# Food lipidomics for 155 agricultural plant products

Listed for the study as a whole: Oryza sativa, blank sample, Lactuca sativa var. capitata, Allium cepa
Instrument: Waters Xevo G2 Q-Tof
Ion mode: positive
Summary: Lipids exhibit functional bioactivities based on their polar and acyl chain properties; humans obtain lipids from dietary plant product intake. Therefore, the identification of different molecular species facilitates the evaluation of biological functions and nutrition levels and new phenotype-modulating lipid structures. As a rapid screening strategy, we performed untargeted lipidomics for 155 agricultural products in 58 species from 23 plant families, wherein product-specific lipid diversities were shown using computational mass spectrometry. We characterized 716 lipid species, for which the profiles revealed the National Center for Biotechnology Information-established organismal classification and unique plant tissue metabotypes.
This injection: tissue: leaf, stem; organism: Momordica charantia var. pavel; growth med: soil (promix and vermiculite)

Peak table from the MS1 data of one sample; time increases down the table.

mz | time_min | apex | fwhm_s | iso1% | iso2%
633.3889 | 0.36 | 5.3e2 | 2 | - | -
276.1994 | 0.36 | 4.3e2 | 4 | - | -
227.1574 | 0.37 | 1.4e3 | 6 | - | -
478.2566 | 0.37 | 5.3e2 | 3 | - | -
195.1028 | 0.37 | 4.8e2 | 4 | - | -
470.2094 | 0.37 | 3.5e2 | 5 | - | -
295.1017 | 0.37 | 1.2e3 | 2 | - | -
155.9742 | 0.37 | 4.9e2 | 3 | - | -
635.4167 | 0.37 | 4.6e2 | 2 | - | -
814.5023 | 0.37 | 4.5e2 | 4 | - | -
317.1955 | 0.37 | 4.4e2 | 3 | - | -
506.2872 | 0.37 | 3.8e2 | 2 | - | -
225.1431 | 0.38 | 1.2e3 | 3 | - | -
345.2661 | 0.38 | 6.7e2 | 6 | - | -
135.1220 | 0.38 | 5.4e2 | 3 | - | -
435.3242 | 0.38 | 4.0e2 | 4 | - | -
149.0259 | 0.38 | 3.9e2 | 3 | - | -
208.1341 | 0.38 | 3.8e2 | 5 | - | -
183.1480 | 0.38 | 3.7e2 | 2 | - | -
163.0617 | 0.38 | 3.6e2 | 5 | - | -
327.2445 | 0.38 | 3.3e2 | 2 | - | -
225.1467 | 0.38 | 1.6e3 | 2 | - | -
268.1900 | 0.38 | 1.0e3 | 1 | - | -
149.9348 | 0.38 | 7.2e2 | 7 | - | -
453.3298 | 0.38 | 4.5e2 | 2 | - | -
668.4372 | 0.38 | 8.0e2 | 3 | - | -
178.1239 | 0.38 | 7.9e2 | 5 | - | -
295.0311 | 0.38 | 4.8e2 | 1 | - | -
653.4317 | 0.38 | 3.7e2 | 3 | - | -
180.1050 | 0.39 | 5.7e2 | 2 | - | -
200.0751 | 0.39 | 5.4e2 | 3 | - | -
471.2159 | 0.39 | 4.7e2 | 4 | - | -
257.1280 | 0.39 | 4.1e2 | 2 | - | -
287.0905 | 0.39 | 1.3e3 | 3 | 13 | -
187.1315 | 0.39 | 8.1e2 | 1 | - | -
336.0468 | 0.39 | 7.7e2 | 3 | - | -
487.1883 | 0.39 | 4.6e2 | 1 | - | -
197.0029 | 0.40 | 3.4e2 | 2 | - | -
673.3873 | 0.40 | 4.1e2 | 3 | - | -
680.4665 | 0.41 | 5.8e2 | 1 | - | -
334.0497 | 0.41 | 4.7e2 | 3 | - | -
283.1862 | 0.41 | 4.5e2 | 1 | - | -
146.9808 | 0.41 | 3.5e2 | 4 | - | -
287.0928 | 0.41 | 1.1e3 | 7 | - | -
420.3334 | 0.41 | 5.2e2 | 4 | - | -
155.9788 | 0.41 | 4.0e2 | 4 | - | -
673.4010 | 0.41 | 3.7e2 | 2 | - | -
228.1962 | 0.41 | 5.4e2 | 5 | - | -
270.1991 | 0.41 | 5.0e2 | 2 | - | -
666.4470 | 0.41 | 3.5e2 | 4 | - | -
155.1073 | 0.41 | 3.4e2 | 4 | - | -
673.3774 | 0.42 | 5.0e2 | 3 | - | -
814.4510 | 0.42 | 4.1e2 | 2 | - | -
391.3314 | 0.42 | 4.6e2 | 5 | - | -
438.3369 | 0.42 | 3.9e2 | 2 | - | -
149.0245 | 0.42 | 3.5e2 | 5 | - | -
617.4047 | 0.43 | 5.8e2 | 5 | - | -
199.1332 | 0.43 | 1.0e3 | 8 | - | -
409.3447 | 0.44 | 7.7e2 | 9 | - | -
226.1783 | 0.44 | 4.7e2 | 4 | - | -
155.9751 | 0.44 | 4.2e2 | 5 | - | -
281.1723 | 0.44 | 3.6e2 | 2 | - | -
191.1396 | 0.44 | 3.4e2 | 2 | - | -
187.1301 | 0.44 | 5.9e2 | 2 | - | -
225.1891 | 0.45 | 3.7e2 | 2 | - | -
182.9842 | 0.45 | 3.5e2 | 4 | - | -
144.9851 | 0.45 | 6.2e2 | 3 | - | -
284.1846 | 0.45 | 3.5e2 | 2 | - | -
283.1828 | 0.45 | 4.6e2 | 3 | - | -
207.1595 | 0.45 | 4.1e2 | 2 | - | -
129.1025 | 0.45 | 3.9e2 | 2 | - | -
178.1282 | 0.45 | 3.8e2 | 2 | - | -
144.9817 | 0.45 | 3.5e2 | 3 | - | -
149.9315 | 0.46 | 8.3e2 | 2 | - | -
187.1278 | 0.46 | 6.1e2 | 2 | - | -
181.1242 | 0.47 | 1.1e3 | 7 | - | -
190.9570 | 0.47 | 5.6e2 | 2 | - | -
666.4579 | 0.47 | 4.9e2 | 4 | 50 | -
213.1049 | 0.47 | 6.3e2 | 5 | - | -
420.3242 | 0.47 | 5.4e2 | 1 | - | -
170.1312 | 0.48 | 6.8e2 | 2 | - | -
438.3424 | 0.48 | 5.1e2 | 2 | - | -
177.0564 | 0.48 | 5.8e2 | 3 | - | -
200.1799 | 0.48 | 4.8e2 | 2 | - | -
419.3274 | 0.49 | 1.2e3 | 7 | - | -
155.1107 | 0.49 | 3.4e2 | 4 | - | -
819.4489 | 0.49 | 1.2e3 | 3 | 55 | -
215.1615 | 0.49 | 7.9e2 | 1 | - | -
291.1965 | 0.49 | 5.3e2 | 2 | - | -
200.0703 | 0.49 | 4.0e2 | 4 | - | -
419.3356 | 0.50 | 1.2e3 | 3 | 43 | -
391.3396 | 0.50 | 4.1e2 | 5 | - | -
284.1601 | 0.51 | 4.1e2 | 3 | - | -
291.1933 | 0.51 | 3.7e2 | 3 | - | -
149.0264 | 0.51 | 3.4e2 | 12 | - | -
812.4752 | 0.52 | 7.3e2 | 3 | - | -
114.0936 | 0.52 | 4.0e2 | 1 | - | -
617.4158 | 0.52 | 3.8e2 | 2 | - | -
169.1357 | 0.52 | 3.9e2 | 3 | - | -
819.4318 | 0.52 | 1.6e3 | 2 | - | -
362.0696 | 0.52 | 6.9e2 | 2 | - | -
323.0563 | 0.52 | 3.9e2 | 1 | - | -
170.1287 | 0.53 | 5.4e2 | 2 | - | -
391.3443 | 0.53 | 3.3e2 | 2 | - | -
215.1606 | 0.54 | 1.3e3 | 4 | - | -
419.3328 | 0.54 | 8.4e2 | 2 | - | -
830.4914 | 0.54 | 7.2e2 | 9 | - | -
144.9819 | 0.54 | 3.7e2 | 2 | - | -
275.2035 | 0.55 | 3.7e2 | 2 | - | -
149.9332 | 0.55 | 5.7e2 | 4 | - | -
188.9556 | 0.55 | 6.5e2 | 2 | - | -
190.9563 | 0.55 | 6.0e2 | 2 | - | -
235.1652 | 0.56 | 4.0e2 | 2 | - | -
817.4325 | 0.56 | 4.0e2 | 4 | - | -
362.0848 | 0.56 | 6.1e2 | 5 | - | -
170.1341 | 0.56 | 4.8e2 | 5 | - | -
197.0038 | 0.57 | 4.4e2 | 7 | - | -
155.9758 | 0.57 | 4.1e2 | 2 | - | -
199.1718 | 0.58 | 6.8e2 | 6 | - | -
190.9615 | 0.58 | 6.5e2 | 6 | - | -
816.4960 | 0.58 | 5.1e2 | 4 | - | -
858.5143 | 0.58 | 5.9e2 | 3 | - | -
182.9867 | 0.58 | 5.0e2 | 3 | - | -
817.4691 | 0.58 | 4.1e2 | 4 | - | -
812.4835 | 0.59 | 1.4e3 | 8 | - | -
820.4645 | 0.59 | 5.0e2 | 2 | - | -
188.9622 | 0.60 | 4.9e2 | 5 | - | -
362.0881 | 0.61 | 4.5e2 | 2 | - | -
169.1364 | 0.61 | 4.3e2 | 2 | - | -
170.1308 | 0.62 | 6.0e2 | 5 | - | -
523.3394 | 0.63 | 4.8e2 | 3 | - | -
185.1113 | 0.64 | 1.6e3 | 5 | - | -
813.4775 | 0.64 | 1.3e3 | 5 | - | -
184.1019 | 0.64 | 8.7e2 | 6 | - | -
226.2035 | 0.64 | 5.5e2 | 3 | - | -
653.4416 | 0.65 | 1.1e3 | 2 | - | -
155.1159 | 0.65 | 4.3e2 | 2 | - | -
694.4891 | 0.66 | 7.6e2 | 6 | - | -
118.0857 | 0.66 | 6.8e2 | 5 | - | -
271.1466 | 0.66 | 3.9e2 | 5 | - | -
182.9901 | 0.66 | 3.3e2 | 6 | - | -
666.4622 | 0.67 | 1.4e3 | 10 | - | -
420.3405 | 0.67 | 1.1e3 | 4 | - | -
859.5160 | 0.67 | 8.1e2 | 4 | - | -
401.3181 | 0.67 | 5.6e2 | 8 | - | -
439.3617 | 0.67 | 3.5e2 | 5 | - | -
860.5057 | 0.67 | 3.4e2 | 8 | - | -
190.9574 | 0.68 | 7.5e2 | 4 | - | -
695.4783 | 0.68 | 4.4e2 | 5 | - | -
217.1612 | 0.68 | 4.0e2 | 4 | - | -
391.3389 | 0.70 | 8.2e2 | 8 | - | -
199.1305 | 0.70 | 4.8e2 | 4 | - | -
275.2018 | 0.70 | 4.0e2 | 9 | - | -
149.0639 | 0.71 | 3.6e2 | 3 | - | -
288.2888 | 0.72 | 1.2e3 | 2 | - | -
812.4700 | 0.72 | 1.1e3 | 5 | - | -
337.2540 | 0.72 | 4.5e2 | 10 | - | -
155.9762 | 0.72 | 3.6e2 | 5 | - | -
600.3939 | 0.72 | 1.0e3 | 5 | - | -
401.3240 | 0.72 | 6.5e2 | 6 | 36 | -
523.3498 | 0.72 | 6.0e2 | 4 | - | -
355.2649 | 0.72 | 4.7e2 | 5 | - | -
283.2269 | 0.73 | 3.6e2 | 2 | - | -
181.1227 | 0.73 | 7.8e2 | 9 | - | -
617.4013 | 0.73 | 6.4e2 | 2 | - | -
167.1114 | 0.73 | 5.3e2 | 2 | - | -
673.3798 | 0.73 | 5.2e2 | 4 | - | -
199.1365 | 0.73 | 3.7e2 | 2 | - | -
170.1310 | 0.74 | 5.4e2 | 4 | - | -
694.4697 | 0.74 | 5.3e2 | 3 | - | -
144.9794 | 0.74 | 4.7e2 | 2 | - | -
659.4085 | 0.74 | 4.2e2 | 6 | - | -
195.1372 | 0.74 | 4.7e2 | 3 | - | -
111.0913 | 0.74 | 3.9e2 | 5 | - | -
258.1193 | 0.74 | 3.7e2 | 2 | - | -
410.3499 | 0.75 | 5.6e2 | 1 | - | -
863.4757 | 0.75 | 5.6e2 | 5 | - | -
658.4143 | 0.75 | 5.3e2 | 3 | - | -
722.4842 | 0.75 | 3.8e2 | 2 | - | -
634.4194 | 0.75 | 3.4e2 | 2 | - | -
149.0252 | 0.75 | 4.3e2 | 3 | - | -
203.1851 | 0.75 | 3.7e2 | 2 | - | -
680.4654 | 0.75 | 3.7e2 | 4 | - | -
392.3361 | 0.75 | 3.5e2 | 5 | - | -
228.0639 | 0.76 | 5.8e2 | 6 | - | -
693.4682 | 0.76 | 4.5e2 | 2 | - | -
202.1225 | 0.77 | 1.5e3 | 2 | - | -
814.4713 | 0.77 | 5.4e2 | 4 | - | -
864.4783 | 0.77 | 4.2e2 | 4 | - | -
673.3687 | 0.77 | 4.0e2 | 4 | - | -
185.1081 | 0.77 | 3.9e2 | 4 | - | -
211.1284 | 0.78 | 3.3e2 | 6 | - | -
283.1780 | 0.79 | 4.0e2 | 13 | - | -
199.1694 | 0.79 | 3.8e2 | 5 | - | -
523.3422 | 0.81 | 5.2e2 | 4 | 33 | -
597.3848 | 0.81 | 3.8e2 | 7 | - | -
181.1257 | 0.82 | 3.6e2 | 4 | - | -
185.1107 | 0.83 | 4.4e2 | 3 | - | -
288.2920 | 0.83 | 1.4e3 | 9 | - | -
270.2143 | 0.83 | 4.7e2 | 4 | - | -
